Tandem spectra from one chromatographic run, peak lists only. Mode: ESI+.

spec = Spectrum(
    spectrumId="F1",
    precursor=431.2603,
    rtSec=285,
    ions=[(95.0528,51),(95.0784,60),(97.0620,46),(113.0723,46),(121.1193,70),(149.0956,44),(155.0982,47),(173.1473,56),(184.0109,49),(188.0744,49),(189.0983,81),(191.1056,58),(205.0414,47),(209.2010,46),(237.0630,53),(241.1532,68),(242.0754,53),(243.1024,47),(251.1612,49),(275.1598,54),(333.1972,65),(393.3152,63),(395.2678,65),(411.2423,47),(411.2907,96),(421.7375,63),(429.2283,60),(429.2562,100)]
)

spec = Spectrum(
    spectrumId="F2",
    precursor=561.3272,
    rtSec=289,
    ions=[(125.0952,24),(143.1058,12),(157.0853,14),(171.1029,11),(175.0975,8),(189.1127,25),(213.1140,30),(227.1270,65),(228.1325,8),(231.1235,19),(245.1375,20),(355.2111,45),(369.2251,22),(373.2232,98),(374.2220,13),(383.2078,9),(387.2377,61),(388.2412,16),(401.2186,39),(402.2192,11),(415.2336,27),(416.2339,11),(525.3030,51),(526.3118,16),(543.3182,100),(544.3160,42),(545.3097,8),(559.3226,18)]
)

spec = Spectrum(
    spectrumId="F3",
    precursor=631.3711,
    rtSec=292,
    ions=[(103.0402,16),(133.0843,32),(163.1113,41),(171.1000,30),(171.1339,26),(173.0960,25),(177.1147,23),(190.1160,20),(191.1030,27),(227.1312,52),(369.2297,21),(385.2267,15),(387.2364,26),(407.2394,37),(415.2337,38),(443.2527,37),(445.2401,35),(471.2670,15),(569.3331,16),(577.3361,27),(595.3502,100),(596.3466,19),(597.3301,19),(615.3517,19),(628.2960,18),(629.2684,15),(629.3282,44),(629.4026,29)]
)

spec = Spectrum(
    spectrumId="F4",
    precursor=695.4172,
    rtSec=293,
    ions=[(89.0623,7),(111.0787,8),(125.0956,8),(133.0848,22),(146.0929,20),(149.0947,9),(167.0681,11),(177.1109,10),(184.0719,14),(213.1310,8),(303.0829,9),(351.2101,13),(405.2122,8),(409.1693,8),(445.1244,8),(447.1766,8),(474.3444,8),(533.3116,9),(538.8340,8),(577.3244,9),(657.3463,25),(664.8861,8),(692.4119,20),(692.4723,13),(693.3774,23),(693.4256,21),(693.4716,18),(695.4147,100)]
)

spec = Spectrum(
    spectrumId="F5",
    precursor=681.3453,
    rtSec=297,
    ions=[(111.0826,7),(115.0738,14),(133.0882,10),(141.1290,7),(143.0703,8),(152.0560,6),(177.1088,7),(184.0787,9),(191.1282,8),(195.1156,6),(208.0661,6),(277.1427,6),(283.1845,6),(291.1729,6),(303.1731,6),(379.2177,6),(402.2231,6),(428.1955,6),(476.2366,7),(483.2608,6),(494.2448,7),(665.3884,7),(678.3911,13),(679.3183,19),(679.3995,21),(679.4576,36),(679.5270,6),(681.3451,100)]
)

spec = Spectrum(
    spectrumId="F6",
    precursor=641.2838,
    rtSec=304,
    ions=[(87.0417,11),(89.0607,7),(125.0946,5),(133.0857,11),(173.1231,6),(189.0483,5),(209.0488,7),(227.0576,16),(227.1242,29),(231.1559,5),(245.0692,24),(247.0771,5),(263.0779,14),(271.1414,5),(289.1692,5),(451.2051,5),(453.1810,18),(455.2379,6),(471.1865,12),(472.1921,5),(569.3197,5),(615.3604,6),(624.3536,5),(625.3416,10),(638.3412,9),(638.3676,9),(639.3384,9),(641.2849,100)]
)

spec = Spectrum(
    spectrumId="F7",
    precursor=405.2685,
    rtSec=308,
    ions=[(83.0465,4),(93.0697,6),(115.0808,5),(119.0910,5),(128.0601,5),(178.0513,5),(181.1263,9),(203.1210,5),(221.1561,5),(234.1661,5),(252.2230,4),(257.0390,4),(265.1961,4),(277.1744,4),(290.1120,6),(291.1943,5),(293.1373,5),(303.1491,5),(303.2321,7),(337.1690,8),(359.6845,5),(363.1586,4),(386.2657,4),(402.0653,5),(403.2505,13),(403.2824,21),(403.3720,4),(405.2696,100)]
)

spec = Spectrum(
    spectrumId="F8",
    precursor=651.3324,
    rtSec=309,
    ions=[(89.0575,17),(125.0920,16),(133.0853,31),(147.0992,20),(151.0797,12),(153.0999,15),(180.1033,14),(239.0861,19),(247.1273,16),(250.1628,13),(255.1507,15),(265.1038,13),(327.1879,16),(335.2130,25),(352.1990,12),(362.2478,11),(382.1877,12),(387.2328,13),(423.2269,14),(441.2330,11),(457.2876,14),(482.1750,12),(543.3081,14),(648.3563,22),(648.4180,16),(649.3596,71),(649.4042,36),(651.3375,100)]
)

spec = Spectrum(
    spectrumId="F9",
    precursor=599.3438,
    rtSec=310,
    ions=[(87.0637,33),(99.0793,30),(125.0957,54),(133.0882,39),(169.1139,41),(173.1141,44),(177.1148,60),(209.1281,41),(227.1293,68),(249.1319,32),(267.1535,26),(296.1870,29),(355.1449,30),(355.2058,46),(369.2292,28),(385.2253,26),(391.2248,29),(411.1892,29),(411.2319,45),(415.2326,40),(419.2064,27),(421.2213,32),(449.2662,26),(579.3577,33),(581.3363,68),(596.3104,94),(596.3845,34),(597.3242,100)]
)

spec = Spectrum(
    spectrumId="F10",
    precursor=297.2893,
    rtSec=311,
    ions=[(79.0514,9),(93.0692,11),(97.0574,6),(110.1001,8),(111.1124,9),(125.1350,6),(141.0762,5),(151.1130,8),(151.1592,7),(163.0390,6),(179.1425,5),(202.0884,5),(221.0853,5),(223.1482,5),(229.0661,7),(237.1672,9),(243.0615,5),(243.1653,6),(243.2212,8),(253.2149,5),(277.2204,11),(278.2181,14),(279.1374,6),(279.2301,9),(279.2759,11),(283.1709,7),(295.2674,6),(297.2908,100)]
)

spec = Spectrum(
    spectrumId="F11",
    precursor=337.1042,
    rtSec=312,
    ions=[(81.0349,9),(107.0804,11),(151.0972,9),(151.1164,11),(161.0665,9),(167.0658,7),(174.1362,10),(183.1159,7),(187.7787,8),(199.0263,9),(203.1040,8),(207.1329,7),(215.0955,9),(217.0764,9),(221.0887,8),(241.1197,8),(259.1663,8),(266.1629,11),(277.1632,9),(287.1159,8),(289.1851,7),(316.1647,8),(319.2824,8),(321.2434,15),(323.3001,8),(335.1661,23),(335.2227,71),(337.1070,100)]
)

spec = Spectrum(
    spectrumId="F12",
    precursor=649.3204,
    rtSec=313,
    ions=[(89.0613,13),(102.0665,5),(133.0829,12),(151.1454,5),(154.0927,5),(173.1238,5),(177.1135,6),(193.1173,5),(227.1241,6),(232.1305,8),(245.1310,5),(249.1105,8),(250.1535,5),(275.1283,5),(291.1553,4),(293.2155,4),(337.1057,6),(441.2414,5),(473.2734,5),(475.2269,7),(589.3928,4),(597.3600,4),(646.3488,5),(646.4208,5),(647.3531,13),(647.4020,28),(647.7341,7),(649.3179,100)]
)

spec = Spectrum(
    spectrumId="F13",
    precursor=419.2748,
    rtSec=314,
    ions=[(81.0337,3),(97.0627,3),(107.0827,7),(112.9920,3),(133.0682,3),(195.1025,3),(195.1175,4),(205.0951,5),(241.0821,3),(241.1338,3),(251.1298,5),(256.1345,3),(258.0869,4),(279.0518,4),(280.9815,5),(290.2025,3),(303.0703,3),(332.1989,3),(333.2058,4),(334.1426,3),(340.2352,3),(342.1419,4),(384.3400,3),(393.1898,4),(395.2107,3),(404.2201,4),(417.2570,24),(419.2765,100)]
)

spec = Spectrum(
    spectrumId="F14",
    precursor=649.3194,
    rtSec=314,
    ions=[(89.0602,7),(115.0740,13),(125.0955,7),(133.0847,6),(137.0613,5),(143.1093,4),(165.1251,7),(231.1585,4),(265.1627,6),(295.1364,6),(307.1843,6),(337.1003,6),(375.2556,6),(379.2479,4),(409.2205,7),(423.1997,6),(461.2213,4),(461.2852,7),(463.2342,4),(475.2373,7),(645.4128,6),(646.3287,5),(646.3785,8),(647.3417,17),(647.3818,16),(647.4291,11),(647.7342,9),(649.3189,100)]
)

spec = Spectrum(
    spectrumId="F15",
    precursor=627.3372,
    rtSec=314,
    ions=[(89.0615,29),(97.0672,14),(131.0870,18),(133.0834,28),(163.1134,19),(173.0998,14),(173.1156,15),(189.1096,27),(213.1131,16),(227.0554,16),(227.1309,31),(239.1362,20),(243.1133,16),(283.1488,16),(331.1835,18),(381.2295,15),(383.1980,28),(401.2157,20),(421.2333,15),(439.2288,21),(445.2379,15),(607.3552,16),(609.3301,45),(611.3435,15),(624.0360,100),(624.3401,17),(625.0472,17),(625.3279,68)]
)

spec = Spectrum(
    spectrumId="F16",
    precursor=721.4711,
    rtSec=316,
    ions=[(89.0602,33),(125.0901,7),(127.1461,8),(133.0849,23),(165.0952,9),(165.1125,7),(213.1406,8),(222.1969,7),(235.1557,8),(306.1696,7),(366.1679,7),(407.2824,7),(411.2612,7),(466.7019,8),(496.1738,7),(581.3851,7),(625.3311,7),(654.4119,7),(655.4745,8),(717.4589,9),(718.4494,13),(719.1147,8),(719.2875,10),(719.3660,27),(719.4036,33),(719.4496,23),(719.5052,8),(721.4693,100)]
)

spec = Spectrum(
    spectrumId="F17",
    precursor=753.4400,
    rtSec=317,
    ions=[(86.0970,14),(125.1031,13),(143.1059,14),(173.1218,14),(177.1156,17),(221.1438,16),(223.1268,12),(227.1272,28),(239.1479,16),(327.1887,13),(411.2399,12),(441.1990,12),(537.6641,17),(552.3154,17),(556.3267,13),(584.2849,13),(587.2580,15),(653.3832,12),(680.4083,12),(683.5976,12),(691.4017,14),(693.4390,16),(723.4373,15),(750.3875,17),(750.4396,20),(751.4279,94),(751.4846,18),(753.4454,100)]
)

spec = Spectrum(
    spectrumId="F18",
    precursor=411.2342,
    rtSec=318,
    ions=[(81.0312,9),(99.0796,10),(111.0779,7),(124.0841,7),(137.0802,7),(140.1075,7),(157.0155,7),(159.0903,12),(161.1356,10),(175.0709,7),(178.1718,10),(194.9403,8),(205.1174,13),(211.0960,7),(225.0464,7),(249.0774,9),(258.9883,9),(283.1015,9),(297.2497,7),(313.1734,8),(333.2088,9),(359.2643,12),(377.2592,7),(391.2485,13),(391.2913,10),(393.2749,7),(393.3553,20),(411.2372,100)]
)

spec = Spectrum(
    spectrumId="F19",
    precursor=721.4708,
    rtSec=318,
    ions=[(83.0490,4),(117.0924,4),(133.0831,7),(153.1062,3),(161.0630,3),(167.1161,4),(173.1134,4),(177.1102,10),(184.0707,5),(191.1070,3),(227.1402,4),(267.1502,4),(289.1794,4),(315.2045,4),(331.1918,4),(333.1683,4),(385.2110,5),(411.2258,5),(487.3396,4),(488.9878,5),(711.9114,5),(718.4243,8),(718.4944,5),(718.9646,4),(719.0841,4),(719.3979,10),(719.4395,10),(721.4710,100)]
)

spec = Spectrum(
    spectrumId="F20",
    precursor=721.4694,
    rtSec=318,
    ions=[(89.0594,6),(101.0587,4),(117.0926,6),(137.0904,4),(151.1103,6),(177.1102,13),(184.0681,5),(205.1519,5),(217.1442,4),(221.1388,4),(277.1594,4),(309.1859,4),(340.2607,4),(401.2178,5),(430.1324,4),(461.1935,4),(495.2682,4),(533.2863,4),(627.3445,5),(700.4295,4),(717.4091,6),(717.4904,5),(718.3885,5),(718.4605,5),(719.4076,14),(719.4357,14),(719.4717,13),(721.4698,100)]
)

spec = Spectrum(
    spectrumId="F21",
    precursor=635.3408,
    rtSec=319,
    ions=[(89.0614,6),(133.0831,8),(145.0155,5),(177.1134,5),(211.1097,5),(231.1547,6),(235.1641,5),(249.1256,6),(277.1795,5),(317.2104,10),(319.2222,8),(321.1725,4),(333.2024,4),(339.2587,5),(358.1645,4),(369.2252,4),(409.2216,7),(417.2614,4),(447.2412,18),(448.2322,6),(475.2381,12),(476.2335,5),(479.2414,4),(519.2958,5),(632.3609,8),(633.3611,29),(633.4237,20),(635.3392,100)]
)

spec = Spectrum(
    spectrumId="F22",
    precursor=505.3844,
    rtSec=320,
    ions=[(85.0646,5),(141.0917,4),(147.1144,7),(159.1192,6),(169.0867,4),(177.1126,9),(179.0580,5),(187.0755,4),(225.0951,29),(235.1340,5),(281.3014,4),(282.2816,8),(321.1571,5),(350.3157,100),(351.3202,16),(353.2754,4),(361.2340,4),(373.2069,5),(387.2524,4),(424.0969,5),(487.3416,5),(490.8087,4),(502.2756,5),(502.3247,8),(502.3763,4),(503.2989,23),(503.3353,32),(505.3858,89)]
)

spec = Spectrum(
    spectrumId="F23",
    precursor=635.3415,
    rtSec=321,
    ions=[(121.1023,4),(133.0873,12),(155.1041,9),(165.0879,7),(168.0755,5),(174.0193,6),(186.1036,5),(208.1455,4),(227.1268,4),(231.2009,5),(249.1089,9),(293.2025,4),(310.1120,4),(317.2197,4),(323.1877,4),(381.2239,5),(396.1600,4),(409.2168,8),(422.2339,5),(447.2296,9),(454.2641,7),(457.3097,4),(507.3109,4),(632.3315,6),(633.3189,6),(633.3690,30),(633.4517,6),(635.3422,100)]
)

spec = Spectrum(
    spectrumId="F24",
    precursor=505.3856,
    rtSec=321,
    ions=[(81.0291,4),(91.0557,4),(135.0729,5),(151.1087,12),(160.0801,8),(176.1174,4),(184.0772,4),(191.1070,6),(200.1137,4),(213.1685,6),(225.0663,5),(225.1002,30),(227.1905,4),(249.1442,7),(269.1560,6),(329.1971,4),(343.2679,5),(350.3157,87),(351.3242,14),(459.2375,4),(472.3419,5),(485.2980,5),(502.2362,5),(502.3160,7),(502.8325,5),(503.2575,9),(503.3428,36),(505.3861,100)]
)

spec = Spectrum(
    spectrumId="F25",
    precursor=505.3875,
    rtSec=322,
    ions=[(151.1124,3),(177.1184,3),(203.1435,3),(225.0971,35),(226.0986,6),(259.0893,5),(282.2792,5),(289.2220,3),(329.2186,3),(333.6842,5),(342.2628,7),(350.3163,100),(351.3202,26),(352.3123,5),(385.2719,4),(397.2030,4),(405.1644,6),(417.2673,4),(435.3191,3),(453.3364,9),(454.3341,4),(471.3253,4),(490.3744,4),(502.3055,6),(502.3395,5),(503.2736,10),(503.3400,26),(505.3842,100)]
)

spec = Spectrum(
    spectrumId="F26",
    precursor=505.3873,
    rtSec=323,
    ions=[(107.0852,3),(127.1149,3),(145.1028,3),(149.1358,2),(162.1045,2),(166.0941,5),(183.1053,3),(189.1274,3),(195.1127,2),(209.1499,4),(225.0982,19),(271.2107,2),(317.1712,2),(350.3172,56),(351.3215,13),(352.3206,5),(403.2112,2),(431.1479,2),(445.2924,2),(458.1810,2),(471.3450,6),(485.3169,4),(487.3676,3),(489.3480,2),(502.3124,6),(502.3706,3),(503.3363,18),(505.3842,100)]
)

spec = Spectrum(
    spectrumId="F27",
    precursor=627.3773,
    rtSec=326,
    ions=[(89.0601,33),(125.1027,18),(129.0925,21),(159.1135,20),(169.0212,16),(177.1189,19),(189.1083,24),(217.1496,16),(227.1250,56),(335.2157,16),(357.1488,15),(369.2359,18),(397.2124,27),(415.2355,17),(421.2560,18),(439.2633,77),(593.3260,15),(595.3461,19),(609.3594,25),(610.3659,22),(611.3535,33),(613.4182,14),(624.0338,100),(624.3472,66),(625.3042,21),(625.3452,34),(625.8577,18),(627.3811,26)]
)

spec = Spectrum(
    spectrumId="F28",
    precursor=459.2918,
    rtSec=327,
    ions=[(83.0841,4),(131.0693,4),(143.0690,4),(149.0957,7),(155.0679,4),(177.1132,4),(184.0778,6),(186.1421,4),(199.1715,7),(211.0934,4),(265.0725,5),(277.2008,4),(287.1255,4),(317.1375,4),(331.1961,5),(349.1886,5),(359.1683,4),(394.2169,5),(415.2818,5),(425.2761,7),(441.2397,7),(441.3360,12),(456.3725,7),(456.3997,6),(457.2249,4),(457.2888,17),(457.3224,10),(459.2926,100)]
)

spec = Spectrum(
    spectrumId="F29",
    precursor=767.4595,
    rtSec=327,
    ions=[(152.1102,3),(168.1073,3),(171.1063,3),(184.0699,4),(221.1465,3),(229.0528,3),(232.1410,3),(237.1664,3),(249.1432,4),(291.2067,4),(292.2904,3),(375.1829,3),(424.5153,3),(437.2238,5),(489.2807,4),(576.3243,3),(579.3448,5),(580.3535,3),(582.3176,3),(621.7227,3),(763.4131,4),(763.5233,3),(764.3901,6),(764.4473,6),(765.3888,7),(765.4416,30),(765.5229,5),(767.4599,100)]
)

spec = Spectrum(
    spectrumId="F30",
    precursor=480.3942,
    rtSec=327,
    ions=[(113.0705,9),(133.0939,8),(139.0765,8),(163.1529,7),(165.0935,7),(199.1713,34),(200.1024,44),(211.1349,9),(222.9865,7),(231.1562,7),(240.2713,13),(245.0810,8),(265.2007,7),(281.2970,22),(325.1644,8),(334.2145,8),(335.2190,8),(350.3170,77),(351.3160,14),(368.3224,9),(387.1451,13),(396.1868,9),(405.1556,9),(461.6795,8),(477.3079,15),(478.2934,9),(478.4089,38),(480.3898,100)]
)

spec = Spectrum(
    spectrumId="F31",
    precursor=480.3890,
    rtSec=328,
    ions=[(81.0711,8),(99.0455,7),(101.0618,4),(133.0886,5),(147.1163,6),(183.1101,4),(191.1271,4),(196.1320,3),(199.1690,16),(200.1005,8),(240.2677,11),(267.2091,4),(267.2453,3),(281.2946,21),(282.2973,4),(284.2867,3),(350.3169,73),(351.3183,18),(353.3144,4),(368.3232,5),(402.1695,4),(405.1583,10),(419.2268,4),(437.4217,4),(477.3312,4),(478.2842,7),(478.4105,23),(480.3926,100)]
)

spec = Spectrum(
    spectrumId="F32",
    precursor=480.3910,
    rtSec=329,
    ions=[(133.0423,3),(133.0827,4),(156.1196,3),(184.0692,5),(184.1295,3),(187.1891,4),(199.1642,4),(200.1051,11),(252.0573,3),(281.2964,14),(282.1693,4),(328.1779,4),(350.1376,4),(350.3166,67),(351.3178,28),(352.3093,4),(366.3491,3),(387.1577,10),(394.3536,3),(405.1597,7),(462.3338,5),(464.3638,3),(477.2739,5),(477.3178,10),(478.2496,3),(478.3254,5),(478.4113,15),(480.3901,100)]
)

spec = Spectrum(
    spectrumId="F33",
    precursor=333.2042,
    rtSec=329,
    ions=[(89.0589,9),(109.9916,8),(111.0848,5),(117.9960,6),(151.0741,8),(158.9951,8),(161.0968,8),(171.0810,10),(177.1575,6),(187.1047,7),(191.0742,6),(191.1057,5),(197.1937,7),(211.1973,6),(239.1624,7),(271.2115,5),(272.1640,9),(279.2239,5),(298.1416,6),(313.1148,6),(315.2477,7),(316.2011,7),(319.2913,9),(323.1656,13),(323.2022,6),(331.1930,8),(331.6858,6),(333.2032,100)]
)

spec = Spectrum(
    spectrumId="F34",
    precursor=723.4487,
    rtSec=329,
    ions=[(125.0943,10),(133.0875,7),(167.1079,7),(171.0994,7),(184.0689,11),(187.1468,8),(205.1320,8),(210.0383,7),(223.1403,7),(227.1231,8),(227.1941,9),(289.2171,7),(305.1685,11),(321.2066,8),(343.1528,9),(351.2091,7),(413.2602,8),(415.2224,6),(504.3082,8),(685.4443,8),(705.1740,7),(709.4256,10),(719.4278,11),(720.4088,20),(720.4594,16),(721.4142,21),(721.4589,30),(723.4423,100)]
)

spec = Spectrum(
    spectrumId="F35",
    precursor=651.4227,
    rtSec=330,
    ions=[(103.0745,18),(107.0853,14),(115.0770,11),(133.0847,17),(136.0968,10),(177.1124,12),(197.1226,11),(213.1660,13),(252.1594,10),(277.0986,13),(286.1948,12),(315.2015,10),(331.1685,12),(333.2003,10),(337.1804,17),(357.1967,15),(449.2669,12),(463.3009,12),(491.2765,12),(491.3194,10),(493.3119,10),(648.3503,15),(648.3875,33),(648.4804,20),(649.3856,26),(649.4229,25),(649.6331,10),(651.4200,100)]
)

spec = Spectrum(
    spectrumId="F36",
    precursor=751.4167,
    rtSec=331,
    ions=[(133.0880,15),(147.1231,12),(184.0739,12),(227.1286,20),(245.0631,12),(249.1484,15),(249.2170,11),(259.1494,12),(285.1810,11),(292.1244,15),(293.2128,13),(377.1224,13),(407.2414,12),(435.3232,15),(437.2007,12),(441.2961,14),(549.2839,16),(564.3016,13),(607.3422,12),(635.3403,11),(649.3345,12),(679.4008,14),(713.4257,12),(716.7977,11),(749.3840,26),(749.4487,36),(749.4761,37),(751.4268,100)]
)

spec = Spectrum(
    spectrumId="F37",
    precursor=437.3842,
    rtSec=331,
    ions=[(95.0857,1),(99.0422,1),(136.1190,1),(139.0838,3),(155.0783,2),(157.0959,25),(163.1095,1),(189.0870,1),(193.1208,1),(200.1402,1),(222.0833,1),(229.1394,2),(233.1210,1),(240.2692,1),(246.2584,1),(251.0800,1),(296.2108,1),(325.3080,1),(355.2935,1),(382.3269,1),(401.1861,1),(421.3415,1),(426.7739,1),(435.2162,3),(435.2743,5),(435.3221,15),(435.3679,13),(437.3861,100)]
)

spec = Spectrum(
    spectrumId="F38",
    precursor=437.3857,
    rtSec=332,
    ions=[(83.0836,1),(121.0732,1),(123.0408,2),(137.1268,1),(139.0871,4),(157.0982,24),(158.1017,2),(193.1221,1),(200.1333,2),(200.1765,1),(207.1368,1),(221.1678,1),(240.2697,1),(281.2947,1),(282.2924,1),(303.1672,1),(350.2273,1),(351.3313,1),(394.3411,1),(401.2558,1),(403.2876,1),(405.2587,1),(409.6864,1),(434.6976,1),(435.2135,1),(435.3161,20),(435.3713,10),(437.3859,100)]
)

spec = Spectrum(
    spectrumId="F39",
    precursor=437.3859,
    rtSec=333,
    ions=[(97.1016,2),(104.0578,1),(133.0874,1),(139.0858,3),(141.0559,1),(155.0835,2),(157.0955,17),(158.1002,3),(163.1103,1),(169.1275,2),(177.0922,1),(182.1262,2),(193.1164,1),(199.1486,2),(200.1440,1),(227.0668,1),(240.2696,1),(325.3222,2),(359.1653,1),(394.3521,2),(416.1949,1),(434.3845,2),(435.2092,2),(435.2356,2),(435.2804,6),(435.3194,10),(435.3689,11),(437.3852,100)]
)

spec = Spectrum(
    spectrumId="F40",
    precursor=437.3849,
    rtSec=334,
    ions=[(111.0858,1),(121.0301,1),(121.1036,1),(124.0811,1),(133.0833,1),(139.0865,4),(157.0967,16),(158.1003,1),(165.1249,1),(185.1152,1),(187.0957,1),(187.1591,1),(223.1311,1),(245.1971,1),(268.1538,1),(282.2794,2),(327.3236,1),(338.2863,1),(342.2742,1),(350.3160,1),(408.2223,1),(417.1969,1),(432.7998,1),(435.1799,2),(435.2343,3),(435.3181,11),(435.3708,7),(437.3849,100)]
)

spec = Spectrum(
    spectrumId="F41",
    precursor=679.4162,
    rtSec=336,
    ions=[(95.0942,6),(151.1126,4),(177.1124,10),(184.0768,8),(189.1657,5),(227.2020,7),(259.2475,5),(311.1974,7),(331.1843,5),(339.3408,5),(349.1815,7),(359.2184,4),(413.2264,4),(427.2823,6),(427.3492,4),(451.2336,4),(491.3127,16),(492.3211,7),(497.2556,5),(515.3137,8),(548.3906,7),(615.4111,4),(655.3840,6),(669.4042,8),(676.7531,5),(677.3686,44),(677.8951,6),(679.4216,100)]
)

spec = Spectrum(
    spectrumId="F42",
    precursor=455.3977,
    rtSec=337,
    ions=[(107.0882,9),(113.0664,8),(123.1147,7),(136.1312,7),(145.0938,7),(147.1130,10),(156.1119,9),(157.0965,48),(174.1184,24),(179.1249,7),(189.1255,7),(201.1858,6),(217.1637,12),(239.1492,11),(279.2332,8),(282.2783,88),(283.2865,15),(295.1740,7),(367.2976,6),(369.1613,7),(371.1386,8),(401.6667,7),(420.6644,8),(439.3850,15),(452.3339,7),(453.2352,7),(453.3746,7),(455.3965,100)]
)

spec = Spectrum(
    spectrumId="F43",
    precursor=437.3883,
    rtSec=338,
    ions=[(134.0914,1),(139.0813,1),(155.0801,1),(157.0959,14),(161.1057,1),(193.1612,1),(200.1398,1),(207.1434,1),(211.1038,1),(227.1302,1),(279.2128,1),(281.2898,2),(325.3215,3),(326.3249,1),(351.3284,1),(389.2900,1),(394.3420,1),(400.2321,1),(401.1525,1),(415.7565,1),(417.2481,1),(423.3277,1),(426.2790,1),(434.9249,1),(435.2319,1),(435.2794,4),(435.3705,5),(437.3857,100)]
)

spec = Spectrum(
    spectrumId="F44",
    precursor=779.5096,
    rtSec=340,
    ions=[(87.0462,6),(117.0949,5),(163.1153,5),(199.1131,6),(209.1914,6),(212.0618,5),(227.1996,12),(270.1760,6),(339.1895,6),(383.2185,7),(385.1727,6),(399.2406,8),(420.1816,6),(421.2259,8),(453.2351,6),(483.2212,6),(493.2181,6),(548.7864,6),(594.9611,6),(618.3755,10),(721.4208,6),(740.4408,6),(759.4350,7),(776.5640,6),(777.4101,6),(777.4709,9),(777.5155,7),(779.5156,100)]
)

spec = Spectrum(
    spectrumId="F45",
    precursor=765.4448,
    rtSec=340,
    ions=[(81.0752,9),(97.0603,9),(133.0767,8),(151.0786,11),(153.0883,11),(171.1052,12),(189.1109,9),(221.1383,11),(227.1978,51),(287.1463,14),(327.1923,12),(335.0658,10),(344.3316,10),(365.2207,10),(370.8839,9),(414.2203,9),(495.3328,9),(577.3384,11),(579.3494,12),(592.3340,12),(594.8690,8),(634.3568,9),(757.9777,9),(761.9113,9),(762.4458,16),(763.4283,29),(763.5208,11),(765.4401,100)]
)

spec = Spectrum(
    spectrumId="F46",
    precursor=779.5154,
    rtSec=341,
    ions=[(125.0844,5),(133.0860,7),(143.1089,7),(190.1460,4),(221.1429,7),(227.1961,6),(245.1379,7),(271.1339,4),(315.1794,4),(373.2509,4),(409.2061,5),(419.1734,4),(421.1842,4),(453.2438,5),(537.2906,4),(588.3541,4),(594.3515,4),(604.8030,4),(616.8532,4),(711.4188,4),(747.5043,4),(753.9054,6),(775.4695,6),(776.4730,4),(777.4083,5),(777.4556,9),(777.5406,7),(779.5148,100)]
)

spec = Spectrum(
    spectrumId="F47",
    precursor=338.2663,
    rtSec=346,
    ions=[(113.0727,5),(130.0995,16),(143.1106,6),(145.0878,7),(171.0086,4),(171.0981,7),(175.0940,6),(190.1248,6),(193.1819,4),(206.0571,5),(213.1748,4),(213.1974,10),(221.1045,4),(226.0970,5),(230.1649,6),(247.0712,4),(251.0576,4),(261.1590,7),(269.2527,4),(270.0891,8),(279.2228,4),(282.2730,6),(289.1030,4),(307.2011,4),(321.2907,4),(336.1022,5),(336.1948,6),(338.2637,100)]
)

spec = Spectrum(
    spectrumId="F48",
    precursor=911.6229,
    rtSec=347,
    ions=[(133.0856,10),(165.0854,8),(221.1107,14),(245.1385,9),(249.1447,9),(260.1699,10),(293.2135,12),(325.3224,59),(326.3242,10),(353.2318,8),(357.2033,10),(365.1972,11),(393.2549,10),(449.2156,10),(454.7767,8),(479.3844,9),(517.2465,8),(553.3282,9),(585.3806,9),(598.9799,8),(733.4468,9),(814.0589,9),(891.5429,8),(907.5659,11),(908.5339,11),(909.4938,14),(909.5610,14),(911.6227,100)]
)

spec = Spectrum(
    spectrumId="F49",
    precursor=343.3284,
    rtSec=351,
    ions=[(88.0743,3),(282.2787,100),(283.2809,20),(284.2925,2),(326.3026,15),(341.2142,5),(341.3025,2),(343.3309,69)]
)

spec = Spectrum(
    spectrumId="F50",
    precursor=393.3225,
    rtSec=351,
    ions=[(97.0670,4),(113.0693,11),(131.0770,5),(147.1171,4),(159.1161,4),(177.0980,4),(183.0770,5),(185.1547,6),(197.1012,5),(209.1002,4),(223.0598,4),(223.1952,7),(235.0657,4),(277.1754,4),(281.3020,7),(285.0976,4),(308.3124,5),(323.2398,4),(349.2993,9),(369.2123,5),(373.2263,4),(374.3135,4),(375.2160,4),(391.0003,7),(391.1825,6),(391.2361,6),(391.3302,9),(393.3240,100)]
)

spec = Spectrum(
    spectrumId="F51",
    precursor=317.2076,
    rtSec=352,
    ions=[(142.0757,6),(149.0591,13),(157.1043,6),(163.0979,9),(192.1045,8),(199.0123,8),(203.1008,7),(209.0960,5),(211.1435,9),(239.2353,12),(243.2309,10),(245.2352,6),(264.2151,10),(265.1461,7),(265.2584,7),(273.2195,6),(275.1775,9),(277.0933,7),(291.0694,9),(298.2985,5),(300.2391,6),(315.1556,7),(315.1899,5),(317.2058,100)]
)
